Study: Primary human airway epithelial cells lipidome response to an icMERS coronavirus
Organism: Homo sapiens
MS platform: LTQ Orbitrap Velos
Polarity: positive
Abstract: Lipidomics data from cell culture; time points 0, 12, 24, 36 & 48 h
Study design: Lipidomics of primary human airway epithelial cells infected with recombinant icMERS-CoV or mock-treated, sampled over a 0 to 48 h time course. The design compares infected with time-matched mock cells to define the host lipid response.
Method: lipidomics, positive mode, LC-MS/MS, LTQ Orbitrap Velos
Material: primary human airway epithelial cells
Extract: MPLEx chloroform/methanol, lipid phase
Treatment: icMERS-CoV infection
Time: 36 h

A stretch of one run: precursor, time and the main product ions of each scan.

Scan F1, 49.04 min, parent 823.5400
361.3036=6
362.2664=3
363.2715=3
365.4386=9
386.4011=5
387.3786=5
457.3850=9
458.2782=19
459.2711=47
460.3284=59
461.3216=39
467.2688=4
483.3117=52
484.3036=99
485.3058=100
486.3392=21
487.3488=11
651.7051=9
678.6890=7
763.8475=4
764.6613=4
805.6606=38

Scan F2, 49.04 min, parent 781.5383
95.0858=3
109.1013=4
121.1010=3
124.9991=3
146.9817=6
155.0103=18
184.0733=100
185.0769=12
222.0889=5
227.2000=4
255.2309=4
271.2431=3
289.2526=7
339.2889=11
354.1324=3
363.2892=7
553.4972=6
598.4851=3
627.5370=4
689.4890=4
707.5027=4
763.5231=3

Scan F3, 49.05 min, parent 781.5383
184.0822=10
339.3402=23
363.3855=25
365.4407=7
538.5107=6
594.5228=5
609.5109=11
621.6223=4
622.5554=10
623.5984=6
627.6368=16
650.5822=7
651.6096=11
667.5627=6
689.6177=16
707.5919=33
722.6060=20
723.6858=9
725.6499=19
735.7198=8
763.6660=100
764.5543=7

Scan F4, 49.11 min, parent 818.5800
184.1191=15
461.3572=8
462.4452=12
463.3645=9
464.4184=6
470.4675=5
536.5759=8
575.7920=7
631.7633=7
633.7309=85
645.8267=5
659.6243=4
664.8661=5
686.7635=4
698.8109=5
759.7091=4
760.6405=8
774.8314=4
776.5929=5
784.8663=18
800.8152=100
801.7910=12

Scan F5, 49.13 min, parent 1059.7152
367.4234=16
380.2329=13
473.3477=12
498.1961=11
559.7863=13
573.8008=36
623.6093=11
694.4824=25
700.7544=16
705.4838=21
769.3588=19
803.7386=14
824.7089=18
873.7079=10
898.7623=46
930.3116=11
938.0823=13
962.8739=13
967.7281=23
971.1035=14
983.5854=23
1041.9833=100

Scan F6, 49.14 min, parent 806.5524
184.0418=29
222.0939=3
535.4423=8
563.4889=16
619.6141=28
621.5782=5
623.6286=4
632.5012=13
634.6007=3
646.6160=13
647.5366=100
648.5148=34
664.5664=10
674.5505=6
675.5554=32
676.5358=56
692.5610=24
704.6761=4
719.6934=4
747.5559=8
760.6617=21
788.7177=12

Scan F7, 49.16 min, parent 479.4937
123.1504=2
140.1058=100
141.0283=5
151.1852=2
255.1767=2
363.4197=2
406.4875=5
417.4045=2
419.4297=4
420.8270=4
421.4800=5
423.3704=14
424.3513=4
434.3686=4
435.4815=3
443.4373=5
444.2940=3
448.5399=4
461.4910=70
462.5013=21
463.5686=2

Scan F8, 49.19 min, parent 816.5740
184.0852=11
192.0907=2
346.2853=3
461.4426=3
463.3124=6
547.5354=9
560.4192=2
599.6311=3
629.9510=2
631.6664=100
632.3882=6
660.7570=3
697.7441=4
722.8834=2
731.6427=2
756.6167=4
757.8086=3
772.7665=4
798.7142=12
799.5996=7

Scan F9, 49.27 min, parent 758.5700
184.0546=100
184.8219=4
281.0707=12
341.0984=3
355.1999=2
429.1142=9
503.2050=15
573.7144=4
617.6782=8
699.7367=2
700.7087=4
740.6086=8

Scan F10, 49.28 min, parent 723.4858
146.9820=15
184.0736=45
185.0771=6
500.4831=3
518.4935=3
540.4760=100
603.5369=2
625.5164=2
664.4687=45

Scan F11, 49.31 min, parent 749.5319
183.9998=100
185.0354=9
313.3145=29
339.3025=12
390.1513=6
391.3636=6
475.4743=6
495.4005=6
550.6125=6
564.6398=24
566.5336=5
577.4873=6
625.6273=11
651.6024=31
673.5090=8
690.5271=13
691.4463=12
713.7042=6
714.5607=8
721.6849=9
731.6451=77
732.6742=23

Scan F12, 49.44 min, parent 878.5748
286.9776=22
287.8293=7
461.2333=6
601.4162=9
632.4688=8
679.4982=10
693.8533=9
761.6481=28
791.7076=7
793.6917=100
797.4441=12
801.6682=11
802.5516=8
819.8870=7
824.6156=7
825.6699=7
835.3234=10
842.7839=8
849.5485=12
851.5046=5
860.7118=50
861.7227=27
